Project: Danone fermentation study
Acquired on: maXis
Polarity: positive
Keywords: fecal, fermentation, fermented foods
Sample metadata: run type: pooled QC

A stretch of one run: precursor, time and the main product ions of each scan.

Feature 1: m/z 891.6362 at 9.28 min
81.033; 0.16 / 87.042; 0.21 / 101.095; 0.13 / 115.073; 0.22 / 117.091; 1.00 / 157.123; 0.09 / 175.132; 0.90 / 176.136; 0.10 / 186.088; 0.08 / 186.126; 0.26 / 215.147; 0.16 / 216.146; 0.10 / 233.173; 0.27 / 243.163; 0.13 / 244.168; 0.32 / 270.709; 0.10 / 273.188; 0.11 / 273.701; 0.10 / 291.217; 0.33 / 302.168; 0.08 / 302.206; 0.22 / 302.723; 0.08 / 313.194; 0.08 / 337.107; 0.13 / 349.240; 0.08 / 358.806; 0.08 / 360.236; 0.09 / 365.139; 0.08 / 389.253; 0.09 / 563.372; 0.10 / 815.046; 0.11 / 841.907; 0.15 / 888.096; 0.12 / 888.146; 0.08 / 888.610; 0.08 / 891.637; 0.12

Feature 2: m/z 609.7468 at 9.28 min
101.071; 0.10 / 113.066; 0.07 / 117.093; 0.11 / 124.089; 0.07 / 173.116; 0.07 / 177.107; 0.06 / 185.073; 0.08 / 186.120; 0.06 / 215.149; 0.12 / 224.166; 0.06 / 244.222; 0.05 / 256.270; 0.06 / 273.190; 0.05 / 286.864; 0.10 / 287.186; 0.10 / 302.702; 0.07 / 311.205; 0.05 / 313.201; 0.05 / 333.221; 0.07 / 389.258; 0.09 / 444.777; 0.06 / 535.275; 0.07 / 554.863; 0.06 / 560.261; 0.07 / 563.385; 0.08 / 606.412; 0.05 / 607.392; 0.07 / 607.595; 0.09 / 609.749; 1.00

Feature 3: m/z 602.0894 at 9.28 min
83.089; 0.54 / 102.103; 0.43 / 117.092; 1.00 / 124.085; 0.40 / 157.126; 0.60 / 158.104; 0.43 / 184.888; 0.33 / 229.137; 0.40 / 233.147; 0.34 / 244.167; 0.41 / 247.832; 0.65 / 248.165; 0.34 / 255.141; 0.33 / 258.153; 0.41 / 273.189; 0.32 / 273.238; 0.37 / 305.870; 0.45 / 313.194; 0.32 / 314.202; 0.32 / 337.104; 0.79 / 365.127; 0.37 / 380.253; 0.76 / 382.936; 0.40 / 431.290; 0.37 / 447.296; 0.49 / 600.221; 0.32

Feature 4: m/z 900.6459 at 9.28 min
99.083; 0.12 / 117.088; 0.17 / 175.136; 0.40 / 186.121; 0.23 / 190.907; 0.20 / 201.092; 0.16 / 215.040; 0.14 / 215.143; 0.21 / 215.176; 0.17 / 244.163; 0.21 / 255.153; 0.17 / 258.167; 0.13 / 273.207; 0.19 / 285.220; 0.14 / 292.971; 0.14 / 337.102; 0.39 / 360.260; 0.16 / 365.132; 0.14 / 420.819; 0.14 / 462.724; 0.18 / 569.655; 0.13 / 587.552; 0.30 / 735.449; 0.20 / 795.330; 0.13 / 815.054; 0.13 / 841.912; 0.24 / 853.595; 0.13 / 857.048; 0.19 / 881.213; 0.13 / 891.642; 0.19 / 897.285; 0.12 / 897.623; 0.21 / 897.978; 0.16 / 898.921; 0.14 / 899.129; 0.22 / 900.654; 1.00

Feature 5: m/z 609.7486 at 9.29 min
81.030; 0.05 / 87.025; 0.04 / 101.070; 0.05 / 117.087; 0.08 / 157.122; 0.06 / 175.135; 0.05 / 176.145; 0.04 / 186.123; 0.08 / 187.125; 0.03 / 214.223; 0.04 / 215.149; 0.09 / 233.179; 0.06 / 235.134; 0.03 / 235.162; 0.04 / 244.163; 0.05 / 247.833; 0.08 / 262.838; 0.04 / 302.209; 0.04 / 305.129; 0.04 / 309.124; 0.03 / 316.209; 0.03 / 331.207; 0.04 / 445.270; 0.04 / 475.297; 0.05 / 482.357; 0.03 / 495.362; 0.05 / 598.397; 0.06 / 604.064; 0.06 / 606.657; 0.03 / 609.749; 1.00

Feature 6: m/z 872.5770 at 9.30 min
87.045; 0.24 / 115.079; 0.06 / 117.090; 0.08 / 157.124; 0.06 / 185.116; 0.04 / 203.128; 0.06 / 261.161; 0.05 / 291.212; 0.05 / 292.223; 0.04 / 325.224; 0.04 / 336.128; 0.04 / 339.236; 0.04 / 339.751; 0.04 / 341.190; 0.04 / 365.141; 0.07 / 366.148; 0.05 / 389.259; 0.04 / 400.955; 0.04 / 438.257; 0.04 / 465.671; 0.04 / 475.404; 0.05 / 533.331; 0.05 / 543.954; 0.05 / 554.374; 0.04 / 554.876; 0.05 / 563.371; 0.10 / 583.880; 0.08 / 612.401; 0.06 / 632.390; 0.04 / 785.514; 0.06 / 795.553; 0.06 / 849.580; 0.15 / 850.579; 0.05 / 870.101; 0.33 / 870.599; 0.18 / 872.578; 1.00

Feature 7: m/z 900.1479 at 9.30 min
81.070; 0.13 / 87.045; 0.19 / 101.095; 0.17 / 117.092; 0.40 / 139.072; 0.14 / 175.137; 0.48 / 204.149; 0.13 / 273.177; 0.16 / 307.726; 0.14 / 311.134; 0.14 / 331.734; 0.16 / 337.109; 0.33 / 365.136; 0.27 / 447.304; 0.17 / 496.341; 0.14 / 563.374; 0.18 / 571.113; 0.15 / 603.410; 0.18 / 661.472; 0.14 / 681.612; 0.20 / 762.537; 0.19 / 792.012; 0.13 / 815.025; 0.16 / 815.528; 0.15 / 826.120; 0.17 / 841.917; 0.22 / 842.246; 0.19 / 842.579; 0.17 / 842.893; 0.14 / 898.169; 0.27 / 898.306; 0.16 / 900.146; 1.00

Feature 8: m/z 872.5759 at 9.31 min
81.032; 0.04 / 87.044; 0.13 / 115.075; 0.02 / 117.093; 0.04 / 145.086; 0.02 / 159.139; 0.03 / 200.120; 0.04 / 203.129; 0.03 / 207.126; 0.03 / 233.175; 0.02 / 243.149; 0.03 / 255.156; 0.03 / 258.179; 0.03 / 273.207; 0.03 / 302.705; 0.02 / 305.864; 0.02 / 337.101; 0.05 / 349.273; 0.02 / 365.136; 0.08 / 389.258; 0.02 / 427.969; 0.02 / 447.301; 0.04 / 554.886; 0.04 / 564.387; 0.02 / 583.390; 0.03 / 641.938; 0.02 / 785.513; 0.03 / 822.570; 0.03 / 849.520; 0.02 / 849.578; 0.08 / 850.084; 0.06 / 868.617; 0.04 / 869.140; 0.02 / 870.097; 0.29 / 870.604; 0.29 / 872.580; 1.00

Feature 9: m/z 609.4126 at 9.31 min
81.032; 0.04 / 87.044; 0.04 / 117.090; 0.08 / 155.055; 0.06 / 157.105; 0.12 / 175.129; 0.10 / 189.065; 0.05 / 194.071; 0.04 / 215.150; 0.12 / 228.821; 0.05 / 244.167; 0.06 / 267.162; 0.05 / 273.193; 0.14 / 302.189; 0.05 / 304.909; 0.09 / 331.205; 0.07 / 349.253; 0.07 / 372.250; 0.05 / 430.284; 0.04 / 467.807; 0.05 / 516.331; 0.05 / 600.741; 0.06 / 604.821; 0.05 / 606.384; 0.08 / 607.386; 0.05 / 609.419; 1.00

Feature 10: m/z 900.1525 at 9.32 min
77.062; 0.24 / 87.041; 0.25 / 99.074; 0.36 / 115.075; 0.29 / 117.091; 0.37 / 175.134; 1.00 / 215.148; 0.25 / 255.154; 0.21 / 291.215; 0.28 / 302.210; 0.23 / 328.713; 0.25 / 337.102; 0.40 / 365.139; 0.35 / 389.254; 0.30 / 429.286; 0.21 / 587.567; 0.24 / 679.460; 0.31 / 735.503; 0.30 / 815.040; 0.47 / 841.575; 0.31 / 841.917; 0.50 / 842.060; 0.22 / 842.245; 0.66 / 842.588; 0.50 / 854.614; 0.25 / 897.675; 0.26 / 898.160; 0.21 / 900.158; 0.88

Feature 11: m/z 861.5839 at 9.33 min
81.029; 0.05 / 87.044; 1.00 / 88.048; 0.06 / 99.079; 0.07 / 101.096; 0.21 / 115.074; 0.07 / 117.092; 0.26 / 145.083; 0.08 / 157.126; 0.13 / 175.133; 0.18 / 190.898; 0.09 / 200.120; 0.18 / 203.126; 0.11 / 204.127; 0.05 / 215.141; 0.05 / 229.142; 0.32 / 233.176; 0.12 / 235.159; 0.07 / 250.203; 0.05 / 258.163; 0.27 / 259.176; 0.05 / 261.167; 0.09 / 287.181; 0.12 / 291.211; 0.07 / 319.181; 0.05 / 322.217; 0.05 / 345.222; 0.05 / 377.250; 0.05 / 417.246; 0.06 / 436.281; 0.05 / 625.871; 0.05 / 707.513; 0.06 / 836.592; 0.05 / 857.576; 0.10 / 858.574; 0.07 / 858.684; 0.07

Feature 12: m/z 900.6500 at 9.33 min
100.084; 0.11 / 111.031; 0.12 / 117.091; 0.31 / 118.094; 0.18 / 175.137; 0.17 / 186.121; 0.42 / 233.164; 0.11 / 254.147; 0.11 / 273.175; 0.24 / 283.997; 0.11 / 302.209; 0.22 / 371.234; 0.11 / 374.980; 0.11 / 421.966; 0.12 / 430.289; 0.12 / 480.060; 0.16 / 588.556; 0.12 / 795.537; 0.17 / 799.315; 0.11 / 814.560; 0.14 / 815.021; 0.12 / 835.557; 0.11 / 841.567; 0.16 / 842.257; 0.24 / 851.609; 0.12 / 873.581; 0.15 / 892.159; 0.15 / 893.142; 0.11 / 896.969; 0.19 / 897.630; 0.22 / 898.690; 0.13 / 899.109; 0.19 / 900.654; 1.00

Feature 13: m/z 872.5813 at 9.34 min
87.043; 0.15 / 101.096; 0.02 / 115.073; 0.03 / 117.089; 0.05 / 145.084; 0.03 / 175.131; 0.04 / 200.129; 0.02 / 226.110; 0.02 / 233.173; 0.03 / 287.181; 0.03 / 313.199; 0.02 / 337.110; 0.03 / 365.135; 0.05 / 447.288; 0.02 / 496.334; 0.02 / 575.378; 0.02 / 597.098; 0.02 / 619.410; 0.02 / 621.421; 0.03 / 640.935; 0.02 / 679.464; 0.02 / 719.481; 0.03 / 770.414; 0.02 / 785.526; 0.03 / 786.540; 0.02 / 823.549; 0.02 / 849.581; 0.09 / 850.083; 0.10 / 850.569; 0.03 / 851.068; 0.02 / 853.576; 0.02 / 869.138; 0.02 / 870.101; 0.28 / 870.476; 0.03 / 870.604; 0.29 / 872.580; 1.00

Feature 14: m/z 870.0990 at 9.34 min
81.029; 0.11 / 87.043; 0.38 / 99.080; 0.41 / 101.097; 0.23 / 117.089; 0.32 / 145.085; 0.15 / 200.120; 0.12 / 203.131; 0.15 / 207.128; 0.18 / 233.174; 0.24 / 234.172; 0.14 / 247.826; 0.14 / 287.181; 0.19 / 313.195; 0.17 / 316.200; 0.12 / 331.240; 0.11 / 331.723; 0.13 / 337.096; 0.24 / 338.111; 0.13 / 365.149; 0.14 / 377.245; 0.13 / 436.145; 0.11 / 467.313; 0.11 / 475.285; 0.12 / 603.403; 0.17 / 728.479; 0.13 / 785.499; 0.12 / 820.549; 0.12 / 829.520; 0.11 / 849.560; 0.49 / 850.076; 0.35 / 850.571; 0.12 / 866.092; 0.12 / 866.642; 0.14 / 868.136; 0.28 / 870.101; 1.00

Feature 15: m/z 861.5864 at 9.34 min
81.031; 0.19 / 87.043; 1.00 / 88.047; 0.08 / 97.069; 0.06 / 101.098; 0.06 / 108.083; 0.10 / 115.074; 0.11 / 117.088; 0.18 / 118.094; 0.06 / 145.083; 0.09 / 157.128; 0.06 / 175.111; 0.06 / 175.133; 0.10 / 186.117; 0.10 / 190.900; 0.08 / 200.120; 0.24 / 203.136; 0.14 / 229.144; 0.07 / 230.146; 0.05 / 233.171; 0.19 / 235.121; 0.07 / 258.162; 0.12 / 284.693; 0.07 / 287.185; 0.16 / 291.225; 0.06 / 296.889; 0.07 / 316.712; 0.21 / 338.114; 0.11 / 365.138; 0.12 / 407.306; 0.07 / 563.331; 0.08 / 591.379; 0.07 / 730.990; 0.06 / 757.520; 0.07 / 795.560; 0.07 / 821.529; 0.07

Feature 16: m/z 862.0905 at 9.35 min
81.032; 0.11 / 87.044; 1.00 / 88.048; 0.09 / 101.096; 0.09 / 115.075; 0.08 / 117.091; 0.33 / 145.085; 0.14 / 157.120; 0.07 / 175.131; 0.21 / 176.136; 0.08 / 186.123; 0.06 / 200.122; 0.28 / 203.127; 0.36 / 204.132; 0.06 / 229.144; 0.24 / 233.174; 0.22 / 252.194; 0.05 / 255.162; 0.06 / 258.160; 0.17 / 259.136; 0.05 / 261.166; 0.08 / 284.711; 0.05 / 285.224; 0.06 / 287.185; 0.24 / 287.685; 0.06 / 314.235; 0.05 / 316.207; 0.08 / 337.104; 0.09 / 399.239; 0.06 / 408.040; 0.05 / 408.308; 0.05 / 465.372; 0.05 / 526.727; 0.06 / 533.334; 0.05 / 707.452; 0.05 / 858.595; 0.05

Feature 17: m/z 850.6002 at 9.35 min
87.043; 1.00 / 87.979; 0.10 / 88.046; 0.10 / 101.095; 0.07 / 108.085; 0.09 / 117.091; 0.38 / 126.051; 0.08 / 157.123; 0.08 / 173.113; 0.06 / 175.133; 0.23 / 182.971; 0.06 / 203.126; 0.17 / 204.150; 0.16 / 262.194; 0.07 / 273.186; 0.08 / 301.203; 0.10 / 321.218; 0.07 / 322.206; 0.08 / 360.963; 0.07 / 365.139; 0.16 / 384.729; 0.09 / 429.320; 0.07 / 438.283; 0.07 / 449.320; 0.06 / 465.349; 0.12 / 514.820; 0.08 / 523.389; 0.11 / 646.437; 0.07 / 670.465; 0.09 / 675.978; 0.13 / 679.453; 0.09 / 724.059; 0.07 / 793.521; 0.08 / 808.003; 0.27 / 808.983; 0.13 / 847.692; 0.09

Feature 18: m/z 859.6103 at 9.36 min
81.032; 0.06 / 87.044; 1.00 / 101.094; 0.06 / 102.100; 0.04 / 115.075; 0.13 / 117.090; 0.09 / 145.087; 0.09 / 159.142; 0.08 / 175.131; 0.09 / 200.115; 0.07 / 203.127; 0.21 / 215.165; 0.06 / 229.142; 0.07 / 233.175; 0.15 / 256.197; 0.05 / 261.173; 0.08 / 272.330; 0.04 / 287.182; 0.09 / 316.204; 0.08 / 337.098; 0.07 / 345.230; 0.04 / 358.810; 0.04 / 429.287; 0.04 / 457.270; 0.05 / 474.347; 0.04 / 487.321; 0.04 / 591.366; 0.05 / 778.038; 0.05 / 806.531; 0.05 / 856.596; 0.04 / 857.425; 0.05 / 857.567; 0.05

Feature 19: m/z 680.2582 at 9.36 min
337.105; 0.39 / 338.108; 0.09 / 365.136; 1.00 / 366.138; 0.17 / 677.412; 0.14 / 678.408; 0.09

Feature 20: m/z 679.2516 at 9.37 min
337.104; 0.51 / 338.110; 0.10 / 365.135; 1.00 / 366.137; 0.24 / 677.410; 0.17

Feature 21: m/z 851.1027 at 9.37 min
87.044; 1.00 / 88.042; 0.11 / 100.082; 0.11 / 101.089; 0.11 / 115.072; 0.11 / 116.077; 0.08 / 117.089; 0.16 / 137.103; 0.08 / 167.052; 0.08 / 175.133; 0.10 / 203.130; 0.07 / 216.141; 0.08 / 224.172; 0.10 / 233.067; 0.07 / 233.178; 0.17 / 238.764; 0.09 / 276.198; 0.15 / 284.025; 0.10 / 312.740; 0.07 / 334.656; 0.07 / 337.100; 0.07 / 365.135; 0.16 / 438.296; 0.09 / 489.375; 0.08 / 525.098; 0.08 / 543.953; 0.08 / 753.850; 0.11 / 802.854; 0.13 / 807.912; 0.10 / 807.996; 0.44 / 808.982; 0.15 / 812.559; 0.08 / 819.650; 0.08 / 843.082; 0.07 / 847.651; 0.09 / 849.574; 0.11

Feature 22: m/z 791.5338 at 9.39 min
81.032; 0.12 / 87.045; 0.25 / 99.082; 0.24 / 118.095; 0.13 / 171.119; 0.09 / 175.130; 0.14 / 185.116; 0.11 / 214.136; 0.13 / 235.174; 0.13 / 264.184; 0.29 / 284.815; 0.16 / 290.722; 0.10 / 291.195; 0.09 / 299.143; 0.10 / 334.746; 0.09 / 420.793; 0.11 / 423.280; 0.15 / 426.797; 0.12 / 429.287; 0.11 / 620.964; 0.10 / 713.465; 0.10 / 747.487; 0.13 / 748.484; 0.10 / 766.519; 0.11 / 768.528; 0.11 / 785.557; 0.10 / 785.720; 0.12 / 787.395; 0.10 / 787.823; 0.10 / 788.558; 0.15 / 789.000; 0.14 / 789.060; 0.27 / 789.457; 0.11 / 789.557; 0.25 / 789.992; 0.12 / 791.535; 1.00

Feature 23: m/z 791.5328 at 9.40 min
81.076; 0.06 / 83.086; 0.05 / 87.044; 0.09 / 123.031; 0.08 / 148.007; 0.07 / 157.125; 0.08 / 159.119; 0.05 / 169.100; 0.05 / 175.137; 0.11 / 190.900; 0.10 / 206.141; 0.14 / 235.171; 0.11 / 268.215; 0.05 / 337.103; 0.07 / 351.246; 0.05 / 354.242; 0.08 / 367.082; 0.06 / 461.440; 0.06 / 473.315; 0.05 / 490.322; 0.05 / 585.394; 0.07 / 626.477; 0.08 / 704.476; 0.07 / 736.781; 0.07 / 740.513; 0.06 / 748.493; 0.08 / 759.525; 0.06 / 768.445; 0.05 / 769.053; 0.12 / 770.517; 0.06 / 787.499; 0.06 / 787.779; 0.06 / 788.876; 0.07 / 789.061; 0.19 / 789.560; 0.11 / 791.534; 1.00

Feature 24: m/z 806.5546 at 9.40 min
87.044; 0.13 / 101.076; 0.11 / 107.971; 0.07 / 117.094; 0.07 / 133.087; 0.12 / 157.123; 0.07 / 158.125; 0.07 / 204.128; 0.08 / 213.068; 0.07 / 215.133; 0.11 / 280.326; 0.07 / 284.814; 0.09 / 293.212; 0.14 / 307.150; 0.07 / 310.098; 0.09 / 330.212; 0.10 / 348.117; 0.10 / 371.252; 0.07 / 372.022; 0.10 / 401.253; 0.09 / 404.143; 0.08 / 448.294; 0.09 / 456.824; 0.10 / 489.136; 0.10 / 561.364; 0.07 / 582.407; 0.07 / 679.461; 0.13 / 701.487; 0.12 / 727.977; 0.07 / 759.521; 0.20 / 787.355; 0.07 / 800.717; 0.09 / 802.727; 0.15 / 804.071; 0.22 / 804.600; 0.19 / 806.552; 1.00

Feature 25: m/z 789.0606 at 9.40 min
117.090; 0.20 / 138.104; 0.16 / 157.120; 0.20 / 190.901; 0.38 / 203.065; 0.15 / 247.037; 0.18 / 272.161; 0.15 / 291.208; 0.12 / 299.743; 0.19 / 307.118; 0.14 / 312.198; 0.15 / 362.175; 0.12 / 365.143; 0.29 / 426.799; 0.14 / 446.229; 0.14 / 455.077; 0.13 / 556.836; 0.17 / 587.410; 0.13 / 620.389; 0.15 / 651.759; 0.14 / 652.467; 0.12 / 720.451; 0.13 / 745.572; 0.13 / 768.534; 0.16 / 769.057; 0.14 / 785.462; 0.19 / 785.529; 0.49 / 785.662; 0.13 / 785.913; 0.13 / 786.019; 0.83 / 786.480; 0.19 / 786.544; 0.59 / 787.050; 0.28 / 787.516; 0.23 / 787.559; 0.19 / 789.051; 1.00

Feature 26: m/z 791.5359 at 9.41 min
81.032; 0.17 / 87.044; 0.30 / 99.079; 0.24 / 117.087; 0.09 / 125.067; 0.06 / 157.121; 0.16 / 190.898; 0.09 / 190.946; 0.06 / 206.141; 0.06 / 215.162; 0.08 / 233.180; 0.07 / 235.157; 0.10 / 264.177; 0.08 / 293.696; 0.06 / 293.724; 0.10 / 300.201; 0.07 / 305.867; 0.05 / 328.768; 0.11 / 333.177; 0.08 / 365.143; 0.05 / 389.321; 0.09 / 466.477; 0.07 / 545.363; 0.06 / 590.064; 0.07 / 594.404; 0.06 / 672.417; 0.07 / 710.984; 0.06 / 747.485; 0.11 / 768.539; 0.08 / 769.046; 0.09 / 787.566; 0.07 / 788.055; 0.06 / 788.521; 0.10 / 789.051; 0.41 / 789.561; 0.28 / 791.531; 1.00

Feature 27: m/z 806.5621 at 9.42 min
81.026; 0.05 / 87.043; 0.11 / 157.126; 0.08 / 175.133; 0.08 / 190.901; 0.11 / 204.165; 0.05 / 235.154; 0.06 / 244.171; 0.05 / 249.163; 0.06 / 259.169; 0.08 / 273.202; 0.08 / 331.244; 0.04 / 337.099; 0.06 / 343.143; 0.05 / 345.234; 0.06 / 351.741; 0.05 / 365.139; 0.07 / 403.771; 0.05 / 421.106; 0.04 / 487.333; 0.06 / 545.379; 0.04 / 565.187; 0.05 / 647.388; 0.05 / 717.476; 0.04 / 728.003; 0.07 / 728.501; 0.04 / 728.996; 0.06 / 783.866; 0.05 / 791.582; 0.05 / 795.556; 0.06 / 802.739; 0.05 / 803.219; 0.06 / 803.907; 0.06 / 804.074; 0.17 / 804.582; 0.10 / 806.553; 1.00

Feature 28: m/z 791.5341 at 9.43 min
87.044; 0.06 / 88.049; 0.03 / 99.078; 0.04 / 115.073; 0.07 / 117.088; 0.08 / 157.121; 0.09 / 175.135; 0.07 / 177.116; 0.06 / 188.068; 0.03 / 190.904; 0.10 / 206.133; 0.04 / 229.122; 0.03 / 233.178; 0.09 / 235.162; 0.15 / 239.240; 0.03 / 258.897; 0.04 / 264.189; 0.04 / 273.208; 0.04 / 284.815; 0.04 / 291.177; 0.03 / 291.216; 0.03 / 311.183; 0.03 / 337.102; 0.08 / 371.238; 0.04 / 470.311; 0.04 / 602.385; 0.03 / 747.485; 0.03 / 748.499; 0.04 / 768.535; 0.06 / 770.543; 0.03 / 787.536; 0.04 / 788.545; 0.08 / 789.053; 0.26 / 789.568; 0.22 / 789.898; 0.04 / 791.531; 1.00

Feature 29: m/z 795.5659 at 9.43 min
81.031; 0.08 / 99.080; 0.18 / 101.075; 0.07 / 101.103; 0.05 / 115.074; 0.09 / 116.070; 0.05 / 117.090; 0.09 / 125.099; 0.06 / 139.072; 0.05 / 148.953; 0.06 / 157.119; 0.21 / 175.141; 0.06 / 190.899; 0.09 / 206.140; 0.09 / 208.910; 0.13 / 215.162; 0.06 / 235.133; 0.09 / 260.950; 0.06 / 333.011; 0.05 / 351.238; 0.06 / 365.130; 0.07 / 407.311; 0.05 / 429.342; 0.06 / 487.328; 0.05 / 661.446; 0.08 / 665.162; 0.05 / 747.486; 0.15 / 768.518; 0.05 / 769.037; 0.10 / 791.392; 0.05 / 791.531; 0.93 / 792.029; 1.00 / 792.542; 0.50 / 793.058; 0.15 / 793.493; 0.55 / 795.577; 0.06

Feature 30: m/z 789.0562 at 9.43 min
81.032; 0.22 / 99.078; 0.30 / 101.093; 0.17 / 117.089; 0.76 / 157.118; 0.19 / 163.145; 0.12 / 185.114; 0.12 / 190.902; 0.25 / 233.177; 0.20 / 235.160; 0.26 / 253.184; 0.13 / 293.292; 0.12 / 295.853; 0.15 / 321.243; 0.11 / 337.105; 0.29 / 427.279; 0.15 / 429.299; 0.12 / 536.373; 0.11 / 537.868; 0.12 / 618.412; 0.12 / 619.370; 0.15 / 659.448; 0.13 / 698.485; 0.12 / 742.515; 0.15 / 764.551; 0.12 / 768.535; 0.35 / 769.049; 0.12 / 785.518; 1.00 / 785.986; 0.20 / 786.026; 0.43 / 786.539; 0.59 / 787.004; 0.16 / 787.050; 0.27 / 787.344; 0.15 / 787.543; 0.40 / 789.066; 0.57
